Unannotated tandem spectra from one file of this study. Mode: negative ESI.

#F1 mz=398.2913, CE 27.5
59.0125 100
61.9870 6
338.2696 6

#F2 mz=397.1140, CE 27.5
59.0126 30
71.0126 5
73.0283 3
103.0025 11
131.0342 5
133.0285 3
134.0364 61
135.0448 6
137.0235 11
139.0391 4
149.0448 4
149.0598 19
177.0548 4
178.0264 37
179.0332 6
191.0558 6
193.0143 6
193.0500 100
194.0538 5

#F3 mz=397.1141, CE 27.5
57.0333 3
59.0125 23
71.0126 23
72.9919 8
75.0075 25
85.0283 24
87.0074 8
89.0232 7
95.0124 8
99.0076 13
113.0233 33
117.0180 5
147.0442 100
148.0473 6
175.0243 3
231.0503 7
249.0613 68
250.0655 3
397.1142 57

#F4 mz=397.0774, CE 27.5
59.0125 100
70.9014 8
71.0126 5
73.0282 9
89.0233 10
100.0312 3
103.0026 39
103.0390 4
131.0341 39
133.0284 4
134.0364 5
135.0442 80
136.0474 4
149.0446 72
161.0239 14
179.0344 62
191.0555 75
193.0493 3
293.0652 5
311.0770 10

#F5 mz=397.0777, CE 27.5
59.0125 46
70.9019 5
71.0125 7
73.0282 5
89.0232 4
101.0233 3
103.0025 19
131.0340 9
134.0363 66
135.0446 14
137.0237 13
139.0384 3
149.0446 6
149.0596 19
161.0236 5
175.0388 4
177.0543 7
178.0263 33
179.0338 8
191.0555 10
193.0129 7
193.0498 100
194.0529 5

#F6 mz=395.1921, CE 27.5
55.0176 6
57.0333 5
59.0125 36
71.0126 64
72.9919 4
73.0282 35
75.0075 3
83.0126 14
85.0283 32
87.0076 3
89.0232 15
95.0128 4
97.0285 3
99.0075 12
101.0233 60
113.0233 26
125.0231 4
131.0342 4
143.0342 3
159.0291 7
161.0447 29
263.1499 100
264.1530 8
395.1922 85

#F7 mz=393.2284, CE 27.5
59.0126 34
61.9871 19
71.0125 16
72.9918 22
87.0076 4
89.0232 17
99.0075 69
99.9245 23
100.9032 4
113.9945 4
115.0026 26
115.9195 12
116.9273 23
117.0182 8
231.2116 5
275.2016 100
276.2057 7
303.2320 25
331.2301 3
375.1268 7
393.2299 8

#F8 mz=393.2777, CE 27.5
51.3079 14
61.5285 13
67.5477 13
69.6019 34
69.6059 100
189.5789 17
212.6172 15
349.2149 17

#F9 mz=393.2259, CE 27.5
59.0126 25
113.0960 5
129.0909 4
139.1119 7
147.1171 4
165.1279 6
171.1016 8
193.0844 6
193.1223 4
197.1176 11
199.1331 4
211.1335 15
215.1047 9
233.1157 85
234.1183 5
251.1140 7
293.1243 13
293.2120 16
311.2228 100
312.2262 8
333.2044 6
393.2242 12

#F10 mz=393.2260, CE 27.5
57.0332 4
59.0125 22
113.0963 7
129.0909 4
139.1120 10
171.1016 17
193.0839 4
197.1176 8
199.1340 4
207.0993 9
211.1336 12
215.1042 3
219.0998 14
233.1156 33
251.1131 6
293.1243 6
293.2130 9
311.2228 100
312.2259 8
315.1942 15
333.2045 20
377.1934 7

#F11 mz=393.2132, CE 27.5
59.0125 100

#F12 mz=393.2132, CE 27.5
59.0126 100
71.0125 6
101.0233 5
161.0452 4
333.1924 6

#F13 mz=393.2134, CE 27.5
59.0125 100
71.0126 10
89.0233 12
101.0232 5
113.0232 4
119.0339 6

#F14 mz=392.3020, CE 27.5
59.0125 100
78.9578 4
79.9560 7
96.9589 31
136.0159 6
137.0234 14
138.0270 7
171.1023 6
217.0028 5
310.2114 9
332.1923 4

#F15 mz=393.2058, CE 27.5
59.0125 17
75.0075 39
78.9578 43
95.0490 9
96.9684 3
151.1117 5
152.9949 52
153.1279 3
171.0054 3
171.1018 26
174.9911 6
183.0113 13
269.0712 9
277.2170 33
295.2278 100
296.2314 8
311.1688 34
312.1696 3
329.1435 4
347.1534 4
349.1693 9

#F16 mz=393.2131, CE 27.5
59.0125 100

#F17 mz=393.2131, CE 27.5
59.0125 100

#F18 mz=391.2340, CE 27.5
55.0175 4
57.0333 8
59.0125 100
71.0126 77
72.9918 5
73.0282 16
83.0124 11
85.0282 33
87.0076 3
89.0232 39
95.0128 6
99.0077 6
99.0438 4
101.0232 55
113.0234 27
119.0338 19
123.0077 4
125.0234 6
143.0491 4
159.0292 5
161.0448 27
169.0130 4
229.0508 4
391.2353 46

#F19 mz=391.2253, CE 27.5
59.0126 7
71.0598 4
78.9578 4
130.0864 32
152.9948 17
255.2327 100
256.2361 7
391.2259 8

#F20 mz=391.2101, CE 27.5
57.0332 6
59.0125 36
69.0332 6
70.0448 3
70.0482 9
93.0334 4
99.9247 8
107.0855 3
111.0801 3
119.0856 14
125.0962 7
127.1121 4
137.0963 51
139.1122 5
167.1068 5
171.1019 100
172.1050 3
179.1050 3
185.1176 24
193.0839 17
197.1186 3
201.1131 7
207.0997 82
208.1034 6
213.1134 7
219.0986 5
245.1905 6
253.0934 7
273.1854 11
291.1964 32
295.1672 3
309.2071 78
310.2106 7
313.1786 75
314.1810 8
331.1794 3

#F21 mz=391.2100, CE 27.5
57.0333 5
59.0125 32
69.0333 5
83.0491 3
95.0492 4
97.0283 39
109.0651 3
137.0964 10
171.1024 7
177.1275 11
193.0840 8
195.1382 9
217.0029 4
221.1541 9
223.1324 6
245.1156 100
246.1196 9
291.1970 22
305.1241 10
307.1401 3
309.2070 76
310.2097 7
313.1784 4
331.1873 7

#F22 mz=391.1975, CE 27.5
59.0125 100

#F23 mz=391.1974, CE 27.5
59.0125 100

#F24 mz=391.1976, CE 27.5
59.0126 100
71.0126 17
73.0281 4
85.0283 7
89.0232 17
101.0233 11
113.0234 8
119.0338 7
161.0450 3
179.0553 3
331.1758 3
391.1956 8

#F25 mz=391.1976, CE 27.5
59.0126 100
71.0126 17
73.0281 4
85.0283 7
89.0232 17
101.0233 11
113.0234 8
119.0338 7
161.0450 3
179.0553 3
331.1758 3
391.1956 8

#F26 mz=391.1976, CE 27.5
59.0125 100

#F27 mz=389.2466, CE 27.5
59.0124 14
104.9248 11
130.0864 100
333.1379 11
368.9904 13

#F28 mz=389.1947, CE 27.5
58.0880 4
59.0126 40
65.0384 56
71.0489 33
77.9333 4
79.9561 22
83.0492 5
93.0330 7
95.9513 4
96.9589 56
97.0646 60
98.0681 5
119.0857 10
121.0649 100
123.0798 7
125.0962 49
131.9179 4
139.1117 6
185.1175 63
186.1213 4
189.1277 24
207.0997 96
209.1178 35
211.1330 29
235.1335 69
235.1555 5
236.1378 4
257.1159 83
289.1804 24
307.1914 45
308.1936 4
311.1624 9
329.1703 83
330.1686 4
364.1337 4
374.1183 5

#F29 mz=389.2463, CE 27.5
56.9762 73
92.5678 87
109.3548 95
149.7850 88
152.9949 100
168.1441 71

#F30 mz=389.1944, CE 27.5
59.0125 13
71.0489 7
93.0334 6
109.0646 13
111.0441 14
121.0648 4
149.0597 6
195.1382 5
245.1911 5
249.1113 4
257.1161 9
289.1808 100
290.1838 9
307.1914 7
311.1629 7
329.1719 67
330.1708 6

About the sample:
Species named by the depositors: Indigofera bungeana
MS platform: Q Exactive
Title: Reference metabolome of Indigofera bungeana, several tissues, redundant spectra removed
